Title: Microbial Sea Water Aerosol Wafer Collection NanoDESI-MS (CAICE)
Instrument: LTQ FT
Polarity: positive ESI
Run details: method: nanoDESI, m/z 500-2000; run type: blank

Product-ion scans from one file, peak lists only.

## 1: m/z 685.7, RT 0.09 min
667.4:999 549.4:978 627.6:776 668.4:460 298.0:265 666.5:255 628.6:210 631.3:206 385.1:189 598.5:165 232.0:139 661.5:129 639.5:128 429.1:127 276.0:117 358.1:115 625.4:106 402.2:103 676.7:59 513.5:49 626.7:48 599.5:47 642.5:47 597.6:47

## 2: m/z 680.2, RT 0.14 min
661.4:999 663.4:584 621.4:464 662.3:337 619.6:83 623.5:42 591.5:41

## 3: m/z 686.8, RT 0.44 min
669.4:999 627.6:864 667.5:592 668.3:489 641.5:339 629.6:311 655.4:246 617.2:217 639.6:200 521.4:155 657.5:147 543.6:134 327.3:118 359.0:114 433.3:113 587.3:111 515.4:109 371.1:106 603.6:105 283.1:97 494.3:97 642.3:95 628.7:93 579.9:88 626.6:88 665.5:86 648.2:81 512.7:81 618.0:79 429.0:78 651.6:76 599.2:74 341.7:73 619.3:68 401.0:68 503.4:45

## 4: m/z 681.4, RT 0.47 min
663.4:999 621.5:128 662.5:110 622.5:86 623.5:80 664.6:52 620.6:47

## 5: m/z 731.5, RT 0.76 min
713.5:999 712.7:740 672.6:343

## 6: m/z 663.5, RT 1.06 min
607.3:999 551.2:306 527.4:33 495.3:26 608.4:17 575.5:13 645.5:12 385.3:10

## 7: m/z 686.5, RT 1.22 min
627.6:999 669.5:888 668.4:790 667.5:751 625.5:345 628.6:311 629.6:209 641.6:160 517.5:122 655.5:72 643.5:61 654.5:59

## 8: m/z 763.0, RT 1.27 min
663.4:999 607.3:166 703.6:36

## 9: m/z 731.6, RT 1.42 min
663.4:999 713.5:138 673.5:88 712.7:84 671.6:52 672.7:24

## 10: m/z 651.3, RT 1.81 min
633.4:999 632.4:473 482.4:423 593.5:379 594.4:368 591.5:367 481.5:107

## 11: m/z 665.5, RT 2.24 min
608.3:999 609.4:189 552.3:179 607.4:122 647.4:62 553.4:52 551.2:37 648.4:13 646.6:12

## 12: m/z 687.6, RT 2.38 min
669.6:999 628.6:467 629.5:371 627.6:324 626.6:162 643.5:153 668.7:143 630.5:131 555.8:76 599.5:71 611.7:70 331.3:65

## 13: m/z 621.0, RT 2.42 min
603.4:999 563.5:749 561.5:676 601.5:518 559.5:489 531.5:371 602.5:267 575.5:230 545.4:175 487.4:158 451.3:129 560.5:122 562.5:110 505.5:72 447.3:68 363.3:35 407.2:34

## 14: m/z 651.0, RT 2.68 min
481.4:999 593.4:302 633.5:206 591.4:187 482.4:181 589.5:172 631.5:169 619.5:102 371.3:93 603.5:93 632.5:24 563.4:23

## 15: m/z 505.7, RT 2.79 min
447.3:999 487.4:702 488.4:250 445.3:247 448.4:233 446.4:189 486.4:184 417.4:180 429.4:154 461.4:97 405.3:96 389.3:95 371.4:78 459.3:64 437.3:41

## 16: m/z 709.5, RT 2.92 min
663.4:999 664.4:510 691.4:280 692.6:45 648.4:20 665.6:20

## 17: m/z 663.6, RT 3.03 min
607.3:999 551.2:308 527.3:27 608.4:23 495.4:23 645.4:15 644.5:13 603.5:12

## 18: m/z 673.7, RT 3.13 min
655.5:999 615.6:574 656.5:216 585.4:150 613.6:143 614.5:65 616.6:63

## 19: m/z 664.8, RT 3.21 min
607.3:999 608.3:330 551.3:191 552.3:99 647.4:18 645.5:12 495.3:10

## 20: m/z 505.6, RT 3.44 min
447.4:999 487.4:992 488.4:413 448.4:333 445.4:290 446.4:257 486.4:245 437.2:212 429.4:181 417.4:162 459.5:120 443.3:104 371.3:103 389.4:96 444.4:52 460.4:50 461.5:27

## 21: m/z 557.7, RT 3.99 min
539.4:999 371.2:567 540.4:408 499.4:367 513.5:355 497.4:239 511.5:213 512.4:196 500.4:131 331.3:102 538.4:96 389.2:93 301.1:82 467.3:77 541.2:42

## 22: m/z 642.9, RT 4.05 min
625.6:999 585.6:726 583.5:684 624.4:624 597.6:403 581.5:225 623.5:196 611.4:168 599.6:115 555.4:51

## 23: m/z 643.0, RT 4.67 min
625.5:999 585.5:910 624.4:793 583.5:493 599.6:234 597.6:140 598.5:65

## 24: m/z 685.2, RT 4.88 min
667.3:999 597.5:585 549.4:581 627.7:326 429.0:303 668.5:291 623.6:230 557.3:215 402.1:170 419.3:161 331.2:150 232.1:148 625.5:141 617.3:135 358.7:130 598.4:129 600.8:129 665.7:116 639.4:110 209.9:110 358.2:109 490.1:98 297.9:97 254.0:95 665.2:94 380.1:93 496.1:89 653.2:86 539.8:81 463.4:79 329.1:77 301.2:74 532.5:72 599.3:71 613.4:67 611.4:67

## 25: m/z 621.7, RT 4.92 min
603.4:999 563.5:582 604.4:287 561.5:180 562.5:129 559.5:107 602.5:102 564.5:70 560.5:33 487.4:31 533.6:30

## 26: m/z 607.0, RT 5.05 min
437.3:999 547.4:370 551.3:357 587.5:298 589.5:273 545.5:220 549.5:190 588.5:171 438.3:143 329.3:128 546.5:86 301.3:86 561.5:62

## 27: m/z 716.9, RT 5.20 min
657.6:999 697.7:773 699.6:624 655.5:440 698.6:375 659.6:288 671.6:212 627.5:191 669.4:172

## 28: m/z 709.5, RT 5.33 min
663.3:999 664.4:420 691.4:204 607.4:92 690.5:33

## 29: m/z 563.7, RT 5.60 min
505.4:999 545.4:805 503.4:301 506.4:261 544.5:261 504.4:258 394.4:239 501.3:181 487.4:175 393.3:173 475.5:156 447.4:130 546.4:113 517.4:109 429.3:83 502.4:69 495.2:34

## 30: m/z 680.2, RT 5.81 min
663.4:999 661.4:909 662.4:366 621.5:299 619.5:150 622.5:73 617.5:69 591.4:64 620.5:31

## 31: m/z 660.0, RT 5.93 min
641.5:999 601.5:661 642.5:378 600.6:376 599.5:337 640.7:168 571.5:146 524.7:125 602.6:83 613.6:79 591.4:42 643.4:40 615.3:40

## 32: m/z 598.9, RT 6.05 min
436.3:999 581.4:768 580.4:469 435.3:312 541.4:258 539.4:223 511.5:143 555.7:106 567.4:88 553.5:43 437.2:42

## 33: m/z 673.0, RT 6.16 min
613.6:999 655.5:946 653.6:929 615.6:519 654.5:453 627.5:400 611.5:333 614.7:152 583.5:148

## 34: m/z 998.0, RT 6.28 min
685.5:999 686.5:377 335.2:152 745.5:108 977.9:75 940.0:69 953.8:68 936.8:39 951.7:33

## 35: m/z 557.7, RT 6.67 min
539.3:999 371.2:516 499.4:510 511.4:461 513.5:344 540.5:276 331.2:104 497.3:98 541.3:91 512.4:47 273.3:46

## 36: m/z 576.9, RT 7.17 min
559.4:999 517.4:407 558.5:318 519.4:233 557.4:214 518.4:174 531.5:105 532.5:46 488.5:23

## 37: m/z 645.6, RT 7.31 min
627.5:999 587.5:580 459.3:473 586.5:360 585.4:288 626.5:274 588.5:158 628.5:142 557.6:75 600.6:33 599.5:31

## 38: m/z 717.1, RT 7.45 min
657.6:999 697.6:851 699.5:746 655.6:574 698.5:407 659.6:376 671.6:321 670.5:192 627.5:122 629.5:61 685.5:60 649.4:60 669.6:60

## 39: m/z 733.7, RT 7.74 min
664.3:999 715.5:231 547.2:208 714.7:167 674.5:51

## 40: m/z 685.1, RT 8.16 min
667.3:999 597.5:489 625.5:449 549.1:398 627.6:392 254.1:334 557.3:322 668.4:294 358.2:239 276.1:236 639.4:236 380.2:229 623.5:205 419.4:200 298.0:195 424.2:193 665.7:178 359.3:136 385.3:123 289.2:114 612.3:113 386.4:110 513.6:109 640.4:108 429.1:107 512.2:96 232.0:93 558.4:92 463.6:91 611.4:86 331.1:83 657.5:82 320.0:81 666.5:77 379.2:76 651.5:74
